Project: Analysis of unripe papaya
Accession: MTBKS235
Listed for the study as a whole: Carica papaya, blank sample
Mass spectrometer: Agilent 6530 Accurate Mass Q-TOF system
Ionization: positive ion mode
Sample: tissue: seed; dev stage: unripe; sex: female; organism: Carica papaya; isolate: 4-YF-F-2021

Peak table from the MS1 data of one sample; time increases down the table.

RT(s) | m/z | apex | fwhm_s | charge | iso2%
2345 | 452.319 | 1.3e3 | 3 | - | -
2345 | 193.143 | 1.2e3 | 12 | - | -
2345 | 155.151 | 1.3e3 | 5 | - | -
2345 | 304.294 | 1.2e3 | 3 | - | -
2345 | 712.602 | 1.9e3 | 63 | - | -
2347 | 449.327 | 1.4e3 | 2 | - | -
2348 | 254.208 | 1.3e3 | 2 | - | -
2348 | 163.130 | 3.3e3 | 78 | - | -
2348 | 572.426 | 1.2e3 | 1 | - | -
2349 | 155.148 | 1.3e3 | 5 | - | -
2350 | 444.392 | 1.6e3 | 10 | - | -
2351 | 130.050 | 1.5e3 | 10 | - | -
2351 | 659.405 | 1.4e3 | 26 | - | -
2351 | 272.222 | 1.3e3 | 2 | - | -
2351 | 656.535 | 1.3e3 | 4 | - | -
2352 | 179.069 | 1.2e3 | 17 | - | -
2353 | 726.616 | 1.5e3 | 48 | - | -
2354 | 489.393 | 1.3e3 | 17 | - | -
2355 | 230.247 | 1.2e3 | 3 | - | -
2356 | 193.141 | 1.2e3 | 2 | - | -
2356 | 122.095 | 1.5e3 | 52 | - | -
2356 | 363.253 | 1.3e3 | 15 | - | -
2357 | 179.068 | 1.2e3 | 5 | - | -
2358 | 700.574 | 1.1e3 | 15 | - | -
2358 | 155.148 | 1.2e3 | 7 | - | -
2359 | 449.329 | 1.4e3 | 8 | - | -
2359 | 392.288 | 2.8e3 | 2 | - | -
2359 | 449.335 | 1.3e3 | 4 | - | -
2359 | 230.247 | 1.1e3 | 3 | - | -
2360 | 172.096 | 2.1e3 | 31 | - | -
2360 | 428.379 | 1.4e3 | 10 | - | -
2361 | 568.471 | 1.4e3 | 9 | - | -
2361 | 452.325 | 1.2e3 | 4 | - | -
2361 | 230.245 | 1.5e3 | 23 | - | -
2361 | 405.297 | 1.3e3 | 17 | - | -
2362 | 572.441 | 1.2e3 | 3 | - | -
2363 | 440.355 | 1.1e3 | 6 | - | -
2363 | 226.178 | 2.1e3 | 22 | - | -
2364 | 449.328 | 1.6e3 | 3 | - | -
2364 | 444.392 | 1.6e3 | 25 | - | -
2366 | 502.405 | 1.6e3 | 16 | - | -
2366 | 447.344 | 1.3e3 | 22 | - | -
2367 | 628.372 | 1.3e3 | 2 | - | -
2367 | 226.177 | 1.8e3 | 2 | - | -
2368 | 107.070 | 1.1e3 | 13 | - | -
2369 | 244.189 | 1.4e3 | 1 | - | -
2369 | 663.464 | 1.2e3 | 12 | - | -
2370 | 449.336 | 1.2e3 | 2 | - | -
2370 | 641.585 | 1.8e3 | 11 | - | -
2370 | 369.425 | 2.9e3 | 73 | - | -
2370 | 685.198 | 1.3e3 | 5 | - | -
2370 | 452.322 | 1.2e3 | 5 | - | -
2371 | 524.449 | 1.2e3 | 11 | - | -
2371 | 480.420 | 1.2e3 | 8 | - | -
2371 | 640.583 | 3.0e3 | 12 | - | -
2372 | 312.360 | 1.4e3 | 30 | - | -
2373 | 172.097 | 2.4e3 | 7 | - | -
2373 | 155.150 | 1.5e3 | 3 | - | -
2374 | 480.425 | 1.3e3 | 2 | 1 | -
2374 | 436.395 | 1.8e3 | 13 | - | -
2375 | 226.176 | 1.9e3 | 2 | - | -
2375 | 494.561 | 1.7e3 | 10 | - | -
2377 | 444.395 | 1.5e3 | 2 | - | -
2378 | 392.364 | 1.6e3 | 3 | - | -
2378 | 663.457 | 1.2e3 | 4 | - | -
2379 | 494.563 | 1.3e3 | 5 | - | -
2379 | 684.566 | 1.2e3 | 6 | - | -
2380 | 449.331 | 1.4e3 | 10 | - | -
2380 | 193.141 | 1.2e3 | 6 | - | -
2380 | 405.298 | 1.2e3 | 31 | - | -
2381 | 392.367 | 2.0e3 | 4 | - | -
2382 | 427.309 | 1.3e3 | 4 | - | -
2382 | 155.148 | 1.4e3 | 9 | - | -
2383 | 428.379 | 1.3e3 | 2 | - | -
2383 | 392.362 | 1.7e3 | 2 | - | -
2384 | 377.266 | 3.1e3 | 30 | - | -
2384 | 449.333 | 1.6e3 | 5 | - | -
2386 | 427.374 | 3.1e3 | 2 | - | -
2387 | 685.198 | 1.4e3 | 25 | - | -
2387 | 730.521 | 1.5e3 | 3 | - | -
2388 | 392.359 | 1.3e3 | 5 | - | -
2388 | 447.343 | 1.5e3 | 29 | - | -
2388 | 699.588 | 1.2e3 | 18 | - | -
2388 | 663.465 | 1.2e3 | 12 | 1 | -
2389 | 172.096 | 2.6e3 | 33 | 1 | -
2389 | 528.415 | 1.3e3 | 12 | - | -
2389 | 516.421 | 1.6e3 | 14 | - | -
2389 | 730.509 | 1.5e3 | 4 | - | -
2390 | 698.587 | 2.1e3 | 34 | - | -
2390 | 610.569 | 1.3e3 | 7 | - | -
2390 | 489.394 | 1.1e3 | 19 | - | -
2390 | 420.316 | 3.5e3 | 100 | - | -
2390 | 712.601 | 2.2e3 | 32 | 1 | -
2390 | 628.371 | 1.4e3 | 11 | - | -
2390 | 433.327 | 1.3e3 | 27 | - | -
2391 | 726.615 | 1.6e3 | 34 | - | -
2391 | 740.632 | 2.3e3 | 27 | 1 | -
2392 | 684.551 | 1.4e3 | 3 | - | -
2392 | 193.145 | 1.2e3 | 5 | - | -
2393 | 663.456 | 1.3e3 | 3 | - | -
2394 | 489.392 | 1.3e3 | 8 | - | -
2394 | 179.069 | 1.2e3 | 10 | - | -
2394 | 244.189 | 2.0e3 | 49 | - | -
2394 | 312.360 | 1.4e3 | 13 | - | -
2394 | 528.411 | 1.4e3 | 7 | - | -
2395 | 112.038 | 1.2e3 | 12 | - | -
2395 | 572.432 | 1.3e3 | 13 | - | -
2395 | 452.320 | 1.4e3 | 4 | - | -
2396 | 130.049 | 2.2e3 | 26 | - | -
2396 | 684.561 | 1.4e3 | 19 | - | -
2396 | 158.081 | 1.4e3 | 15 | - | -
2396 | 226.180 | 1.3e3 | 2 | - | -
2397 | 663.471 | 1.2e3 | 1 | - | -
2398 | 193.143 | 1.2e3 | 8 | - | -
2398 | 117.092 | 1.2e3 | 5 | - | -
2399 | 449.328 | 1.5e3 | 2 | - | -
2399 | 155.146 | 1.1e3 | 2 | - | -
2401 | 452.317 | 1.2e3 | 3 | - | -
2401 | 207.161 | 1.2e3 | 3 | - | -
2401 | 447.344 | 1.5e3 | 7 | - | -
2402 | 155.149 | 1.3e3 | 4 | - | -
2403 | 230.245 | 1.5e3 | 11 | - | -
2403 | 684.548 | 1.7e3 | 10 | 1 | -
2403 | 193.141 | 1.2e3 | 2 | - | -
2405 | 304.294 | 1.2e3 | 3 | - | -
2406 | 516.422 | 1.2e3 | 16 | - | -
2407 | 684.554 | 1.4e3 | 3 | 1 | -
2407 | 155.148 | 1.3e3 | 7 | - | -
2407 | 207.158 | 1.2e3 | 7 | - | -
2408 | 369.336 | 1.2e3 | 9 | - | -
2409 | 115.085 | 2.4e3 | 162 | - | -
2409 | 158.151 | 1.2e3 | 1 | - | -
2409 | 663.466 | 1.3e3 | 12 | 1 | -
2410 | 449.333 | 1.7e3 | 22 | - | -
2411 | 684.545 | 1.6e3 | 5 | - | -
2411 | 158.080 | 1.4e3 | 8 | - | -
2412 | 193.142 | 1.3e3 | 12 | - | -
2413 | 449.340 | 1.5e3 | 2 | - | -
2413 | 600.450 | 1.3e3 | 7 | 1 | 32
2413 | 663.464 | 1.3e3 | 13 | - | -
2413 | 312.350 | 1.3e3 | 2 | - | -
2414 | 402.353 | 1.4e3 | 6 | - | -
2414 | 447.342 | 1.2e3 | 3 | - | -
2414 | 685.198 | 1.3e3 | 65 | - | -
2416 | 312.357 | 1.7e3 | 10 | - | -
2416 | 117.091 | 1.2e3 | 10 | - | -
2416 | 226.178 | 1.7e3 | 11 | - | -
2417 | 372.317 | 3.5e3 | 8 | 1 | -
2417 | 600.452 | 1.3e3 | 9 | - | -
2418 | 684.548 | 1.8e3 | 6 | - | -
2418 | 486.425 | 1.3e3 | 5 | - | -
2419 | 532.411 | 1.6e3 | 8 | - | -
2419 | 405.295 | 1.2e3 | 5 | - | -
2420 | 684.197 | 1.7e3 | 41 | - | -
2420 | 547.398 | 1.1e3 | 24 | - | -
2421 | 436.341 | 1.7e3 | 4 | - | -
2421 | 459.422 | 1.3e3 | 6 | - | -
2421 | 663.457 | 1.2e3 | 2 | - | -
2422 | 230.243 | 1.2e3 | 1 | - | -
2423 | 435.320 | 1.2e3 | 8 | - | -
2423 | 532.408 | 1.7e3 | 5 | - | -
2424 | 436.339 | 2.1e3 | 5 | - | -
2424 | 394.291 | 2.0e3 | 9 | - | -
2424 | 57.070 | 1.4e3 | 7 | - | -
2425 | 71.085 | 3.5e3 | 8 | - | -
2425 | 121.030 | 1.7e3 | 6 | - | -
2425 | 155.150 | 1.3e3 | 5 | - | -
2427 | 423.325 | 1.7e3 | 5 | - | -
2429 | 436.341 | 1.4e3 | 5 | - | -
2430 | 428.537 | 1.2e3 | 3 | - | -
2430 | 532.414 | 1.2e3 | 5 | 1 | -
2430 | 459.420 | 2.9e3 | 14 | 1 | -
2430 | 59.060 | 2.8e3 | 63 | - | -
2430 | 315.252 | 2.1e3 | 11 | 1 | -
2430 | 155.148 | 1.4e3 | 3 | - | -
2430 | 616.461 | 1.2e3 | 5 | - | -
2431 | 130.051 | 1.1e3 | 3 | - | -
2432 | 139.110 | 1.6e3 | 12 | - | -
2432 | 226.178 | 1.4e3 | 11 | - | -
2432 | 244.188 | 1.2e3 | 11 | - | -
2432 | 398.230 | 2.4e3 | 42 | - | -
2432 | 684.547 | 1.6e3 | 5 | - | -
2432 | 447.342 | 1.3e3 | 13 | - | -
2432 | 430.383 | 1.2e3 | 6 | - | -
2432 | 465.332 | 2.8e3 | 14 | - | -
2432 | 228.195 | 2.1e3 | 3 | - | -
2433 | 472.428 | 1.8e3 | 12 | - | -
2435 | 371.316 | 1.5e3 | 2 | - | -
2435 | 684.554 | 1.4e3 | 12 | - | -
2435 | 447.346 | 1.2e3 | 12 | - | -
2435 | 117.091 | 1.2e3 | 21 | - | -
2436 | 172.098 | 1.5e3 | 4 | - | -
2438 | 550.623 | 1.2e3 | 9 | - | -
2438 | 516.421 | 1.2e3 | 12 | - | -
2439 | 371.312 | 1.6e3 | 9 | - | -
2439 | 172.094 | 1.5e3 | 1 | - | -
2440 | 155.147 | 1.3e3 | 7 | - | -
2440 | 405.297 | 1.2e3 | 13 | - | -
2440 | 230.244 | 1.2e3 | 10 | - | -
2441 | 391.435 | 2.6e3 | 5 | - | -
